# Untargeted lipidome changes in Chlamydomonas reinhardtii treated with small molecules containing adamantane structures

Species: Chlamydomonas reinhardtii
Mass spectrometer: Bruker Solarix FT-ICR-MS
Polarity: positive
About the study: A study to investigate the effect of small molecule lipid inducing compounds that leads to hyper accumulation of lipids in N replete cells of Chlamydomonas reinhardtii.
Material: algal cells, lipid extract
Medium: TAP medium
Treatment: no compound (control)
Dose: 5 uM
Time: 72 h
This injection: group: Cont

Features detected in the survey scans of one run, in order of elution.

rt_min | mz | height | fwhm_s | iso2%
23.77 | 796.513 | 2.3e6 | 17 | -
23.77 | 647.589 | 1.8e6 | 5 | -
23.78 | 796.574 | 5.7e6 | 11 | 15
23.78 | 1672.008 | 4.3e6 | 12 | 73
23.78 | 1777.699 | 2.9e6 | 19 | -
23.78 | 1782.002 | 2.0e6 | 20 | -
23.78 | 1684.062 | 1.8e6 | 7 | -
23.79 | 1936.797 | 5.8e6 | 11 | -
23.79 | 918.464 | 4.0e6 | 40 | -
23.79 | 1945.204 | 2.9e6 | 11 | -
23.79 | 871.511 | 2.4e6 | 6 | -
23.79 | 766.428 | 2.3e6 | 17 | -
23.80 | 1642.465 | 3.3e6 | 13 | -
23.80 | 1088.469 | 2.7e6 | 5 | -
23.80 | 1088.308 | 2.2e6 | 40 | -
23.80 | 796.452 | 1.9e6 | 11 | -
23.80 | 767.530 | 1.8e6 | 7 | -
23.80 | 1765.016 | 1.8e6 | 17 | 55
23.82 | 1088.538 | 7.2e6 | 40 | -
23.82 | 886.505 | 6.4e6 | 17 | -
23.82 | 577.484 | 1.9e6 | 10 | -
23.82 | 1090.542 | 1.9e6 | 22 | -
23.82 | 577.511 | 1.9e6 | 12 | -
23.83 | 1779.701 | 3.3e6 | 16 | -
23.83 | 1641.738 | 2.3e6 | 13 | 95
23.84 | 776.583 | 5.4e6 | 27 | -
23.84 | 1932.624 | 5.1e6 | 9 | -
23.84 | 766.527 | 4.1e6 | 5 | -
23.84 | 917.391 | 3.7e6 | 47 | 23
23.85 | 885.377 | 6.6e6 | 18 | 19
23.85 | 776.544 | 4.5e6 | 11 | -
23.85 | 1087.465 | 3.9e6 | 19 | -
23.85 | 766.499 | 3.7e6 | 9 | -
23.85 | 1087.305 | 2.9e6 | 39 | -
23.85 | 647.163 | 1.8e6 | 7 | -
23.86 | 1778.700 | 4.2e6 | 17 | -
23.86 | 1669.050 | 3.0e6 | 25 | -
23.86 | 1777.376 | 2.1e6 | 19 | 104
23.86 | 776.468 | 2.0e6 | 27 | -
23.87 | 893.243 | 6.6e6 | 22 | -
23.87 | 886.445 | 6.1e6 | 21 | -
23.87 | 1790.695 | 3.4e6 | 21 | -
23.87 | 647.202 | 1.9e6 | 4 | -
23.87 | 892.952 | 1.8e6 | 12 | -
23.88 | 918.501 | 2.3e6 | 11 | -
23.88 | 979.589 | 1.8e6 | 11 | -
23.88 | 615.213 | 1.7e6 | 11 | -
23.89 | 1928.468 | 4.4e6 | 9 | -
23.89 | 223.377 | 3.8e6 | 7 | -
23.89 | 442.735 | 3.4e6 | 19 | -
23.89 | 1670.032 | 3.4e6 | 11 | -
23.90 | 1781.000 | 4.7e6 | 20 | -
23.90 | 1086.525 | 2.4e6 | 24 | -
23.90 | 754.484 | 2.3e6 | 7 | -
23.92 | 897.497 | 6.0e6 | 24 | -
23.92 | 447.292 | 2.8e6 | 28 | -
23.92 | 897.368 | 2.8e6 | 37 | -
23.92 | 615.230 | 1.6e6 | 30 | -
23.93 | 917.529 | 5.5e6 | 11 | -
23.93 | 893.988 | 4.5e6 | 25 | -
23.93 | 447.761 | 4.1e6 | 27 | -
23.93 | 895.243 | 2.4e6 | 21 | -
23.93 | 1671.017 | 2.3e6 | 5 | -
23.93 | 978.498 | 1.8e6 | 37 | -
23.93 | 442.751 | 1.7e6 | 21 | -
23.94 | 1789.373 | 6.2e6 | 23 | 17
23.94 | 892.988 | 3.2e6 | 13 | -
23.94 | 1784.351 | 2.8e6 | 12 | -
23.94 | 893.029 | 2.6e6 | 16 | -
23.94 | 1340.681 | 2.4e6 | 7 | -
23.94 | 1871.959 | 2.0e6 | 9 | 71
23.94 | 1641.775 | 1.9e6 | 5 | -
23.94 | 893.095 | 1.6e6 | 10 | -
23.95 | 1784.685 | 3.9e6 | 10 | -
23.95 | 894.027 | 2.9e6 | 15 | -
23.95 | 1924.326 | 2.9e6 | 11 | -
23.95 | 223.388 | 2.5e6 | 12 | -
23.95 | 951.470 | 2.4e6 | 27 | 54
23.95 | 1088.399 | 2.1e6 | 24 | -
23.95 | 647.621 | 2.0e6 | 5 | -
23.95 | 297.870 | 2.0e6 | 21 | -
23.95 | 1791.693 | 1.7e6 | 15 | -
23.96 | 446.225 | 6.2e6 | 13 | -
23.96 | 223.377 | 4.6e6 | 9 | -
23.96 | 297.838 | 4.3e6 | 15 | -
23.96 | 446.242 | 3.4e6 | 11 | -
23.96 | 595.826 | 1.7e6 | 9 | -
23.97 | 893.872 | 7.2e6 | 23 | -
23.97 | 297.845 | 6.3e6 | 37 | -
23.97 | 223.381 | 5.3e6 | 13 | -
23.97 | 297.856 | 3.5e6 | 6 | -
23.97 | 223.632 | 3.2e6 | 11 | -
23.97 | 892.298 | 2.6e6 | 12 | -
23.97 | 223.627 | 2.6e6 | 13 | -
23.97 | 297.824 | 2.2e6 | 11 | -
23.97 | 223.385 | 2.2e6 | 11 | -
23.97 | 1647.809 | 2.0e6 | 6 | -
23.97 | 1671.057 | 2.0e6 | 7 | -
23.97 | 1340.171 | 1.8e6 | 9 | -
23.97 | 178.709 | 1.7e6 | 13 | -
23.98 | 2234.182 | 5.1e6 | 4 | 31
23.98 | 892.867 | 5.0e6 | 23 | -
23.98 | 2233.678 | 4.8e6 | 9 | -
23.98 | 1924.291 | 3.0e6 | 11 | -
23.98 | 2232.702 | 2.4e6 | 13 | -
23.98 | 978.580 | 2.2e6 | 5 | -
23.99 | 297.852 | 4.1e6 | 11 | -
23.99 | 2235.665 | 2.5e6 | 7 | -
23.99 | 951.572 | 1.9e6 | 45 | -
23.99 | 446.704 | 1.8e6 | 10 | -
23.99 | 778.065 | 1.7e6 | 12 | -
24.00 | 894.869 | 2.3e6 | 34 | -
24.02 | 777.471 | 3.1e6 | 11 | -
24.02 | 1483.966 | 2.5e6 | 23 | -
24.03 | 1485.970 | 2.2e6 | 19 | -
24.04 | 1945.172 | 3.0e6 | 11 | -
24.04 | 777.362 | 2.4e6 | 11 | -
24.04 | 297.872 | 1.8e6 | 12 | -
24.05 | 1932.594 | 5.2e6 | 14 | -
24.05 | 1555.143 | 3.2e6 | 3 | -
24.05 | 777.591 | 2.7e6 | 27 | -
24.06 | 1622.911 | 6.3e6 | 3 | 83
24.06 | 1596.891 | 5.9e6 | 3 | 80
24.06 | 777.865 | 4.5e6 | 13 | -
24.06 | 1554.663 | 4.4e6 | 3 | -
24.06 | 1089.539 | 3.8e6 | 45 | -
24.06 | 1145.587 | 2.0e6 | 35 | -
24.06 | 978.604 | 1.7e6 | 8 | -
24.07 | 446.807 | 4.2e6 | 36 | -
24.07 | 1088.470 | 3.7e6 | 13 | -
24.07 | 886.501 | 2.3e6 | 6 | -
24.07 | 2450.310 | 2.0e6 | 12 | -
24.08 | 777.975 | 6.4e6 | 15 | -
24.08 | 731.521 | 5.0e6 | 4 | -
24.09 | 680.449 | 3.0e6 | 5 | -
24.09 | 1790.633 | 2.1e6 | 5 | -
24.10 | 1556.225 | 3.5e6 | 3 | -
24.10 | 1596.507 | 3.0e6 | 11 | 83
24.10 | 893.943 | 2.0e6 | 4 | -
24.10 | 1088.429 | 1.7e6 | 7 | -
24.12 | 778.476 | 6.3e6 | 13 | -
24.12 | 1936.766 | 5.6e6 | 11 | -
24.12 | 663.355 | 4.4e6 | 11 | -
24.12 | 748.490 | 3.8e6 | 10 | -
24.12 | 1555.090 | 2.9e6 | 5 | -
24.12 | 754.506 | 2.9e6 | 11 | -
24.12 | 778.602 | 2.8e6 | 12 | -
24.12 | 777.548 | 2.6e6 | 23 | -
24.12 | 1558.232 | 2.0e6 | 5 | -
24.12 | 894.012 | 1.8e6 | 5 | -
24.13 | 1785.786 | 8.0e6 | 5 | -
24.13 | 1647.704 | 6.6e6 | 3 | -
24.13 | 1641.001 | 5.2e6 | 9 | -
24.13 | 1614.962 | 5.1e6 | 9 | 46
24.13 | 1647.488 | 4.7e6 | 9 | -
24.13 | 774.543 | 4.6e6 | 3 | -
24.13 | 386.286 | 4.1e6 | 8 | -
24.13 | 885.498 | 3.4e6 | 8 | -
24.13 | 823.906 | 1.9e6 | 6 | -
24.14 | 1623.505 | 3.7e6 | 11 | 47
24.14 | 365.271 | 2.8e6 | 11 | -
24.14 | 1601.905 | 2.1e6 | 7 | -
24.14 | 824.467 | 1.9e6 | 5 | -
24.15 | 960.640 | 5.7e6 | 9 | -
24.15 | 721.492 | 5.0e6 | 6 | -
24.15 | 1342.877 | 4.8e6 | 10 | 47
24.15 | 748.530 | 4.6e6 | 8 | -
24.15 | 824.409 | 3.9e6 | 9 | -
24.15 | 1434.983 | 3.7e6 | 7 | -
24.15 | 575.495 | 2.7e6 | 7 | -
24.15 | 1763.681 | 2.4e6 | 5 | -
24.15 | 1648.309 | 2.1e6 | 4 | -
24.15 | 1652.727 | 1.8e6 | 3 | -
24.15 | 776.520 | 1.7e6 | 8 | -
24.16 | 680.468 | 6.5e6 | 9 | -
24.16 | 1613.959 | 4.1e6 | 9 | -
24.16 | 960.535 | 3.9e6 | 9 | -
24.16 | 386.278 | 3.6e6 | 6 | -
24.16 | 776.565 | 3.6e6 | 7 | -
24.16 | 365.305 | 2.4e6 | 5 | -
24.16 | 824.538 | 2.2e6 | 13 | -
24.16 | 365.277 | 2.1e6 | 11 | -
24.17 | 1622.783 | 5.1e6 | 5 | 91
24.17 | 774.586 | 4.2e6 | 9 | -
24.17 | 1765.946 | 3.9e6 | 3 | -
24.17 | 1763.815 | 3.2e6 | 7 | -
24.17 | 1596.753 | 3.0e6 | 9 | -
24.17 | 705.477 | 2.8e6 | 3 | -
24.17 | 939.427 | 2.2e6 | 11 | 53
24.17 | 1602.913 | 2.2e6 | 7 | -
24.17 | 960.455 | 2.2e6 | 7 | -
24.17 | 1531.928 | 2.0e6 | 7 | -
24.17 | 870.508 | 1.7e6 | 3 | -
24.17 | 1765.693 | 1.7e6 | 3 | -
24.18 | 1812.033 | 5.4e6 | 5 | -
24.18 | 1435.987 | 3.2e6 | 9 | -
24.18 | 1410.939 | 3.1e6 | 7 | 54
24.18 | 824.675 | 2.8e6 | 8 | -
24.18 | 940.530 | 2.2e6 | 11 | -
24.18 | 748.466 | 2.0e6 | 7 | -
